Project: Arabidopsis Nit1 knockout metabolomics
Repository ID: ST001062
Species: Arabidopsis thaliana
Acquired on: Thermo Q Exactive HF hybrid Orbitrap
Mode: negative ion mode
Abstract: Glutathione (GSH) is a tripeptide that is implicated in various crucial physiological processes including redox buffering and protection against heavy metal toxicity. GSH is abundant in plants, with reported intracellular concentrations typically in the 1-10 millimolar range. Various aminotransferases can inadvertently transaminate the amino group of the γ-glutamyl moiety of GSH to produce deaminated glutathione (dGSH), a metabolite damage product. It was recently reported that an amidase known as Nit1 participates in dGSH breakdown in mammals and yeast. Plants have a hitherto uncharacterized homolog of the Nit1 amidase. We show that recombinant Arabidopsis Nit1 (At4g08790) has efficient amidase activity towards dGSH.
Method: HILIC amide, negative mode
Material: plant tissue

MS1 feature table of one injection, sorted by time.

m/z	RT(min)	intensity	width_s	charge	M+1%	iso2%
446.046	5.27	4.1e5	3	1	40	-
119.517	5.27	3.8e5	3	-	-	-
134.894	5.27	3.7e5	5	-	-	-
575.033	5.27	3.6e5	3	1	16	-
98.955	5.27	3.5e5	2	-	-	-
63.503	5.27	3.4e5	25	-	-	-
164.835	5.27	3.2e5	10	-	-	-
185.017	5.28	3.9e5	4	-	-	-
169.040	5.28	3.3e5	3	-	-	-
223.028	5.28	2.5e5	3	-	-	-
128.034	5.29	2.8e6	3	-	-	-
197.807	5.30	1.7e6	6	-	-	-
214.880	5.30	1.4e6	18	-	-	-
195.810	5.30	1.3e6	12	-	-	-
199.804	5.30	7.8e5	6	-	-	-
302.088	5.30	7.6e5	3	1	15	-
351.862	5.30	6.7e5	13	1	10	102
85.028	5.30	6.3e5	4	-	-	-
556.267	5.30	3.1e5	5	-	-	-
168.886	5.30	2.6e5	6	-	-	-
475.146	5.30	2.6e5	6	-	-	-
241.899	5.31	5.5e5	9	-	-	-
99.008	5.32	3.0e6	11	-	-	-
100.932	5.33	5.8e5	2	-	-	-
87.007	5.33	5.2e5	6	-	-	-
554.347	5.34	1.2e6	2	1	26	-
327.109	5.34	9.3e5	4	1	13	-
574.037	5.34	4.3e5	2	-	-	-
528.035	5.34	2.4e5	3	-	-	-
123.520	5.34	2.7e5	3	-	-	-
96.959	5.35	9.6e5	3	-	-	-
100.932	5.35	5.5e5	6	-	-	-
243.899	5.35	2.5e5	7	-	-	-
112.987	5.36	1.0e6	3	-	-	-
481.121	5.37	1.8e6	2	1	22	6
111.008	5.37	1.6e6	9	-	-	-
145.013	5.37	7.8e5	7	-	-	-
347.026	5.37	7.6e5	8	1	15	2
447.188	5.37	3.9e5	2	1	28	-
365.036	5.37	2.4e5	8	-	-	-
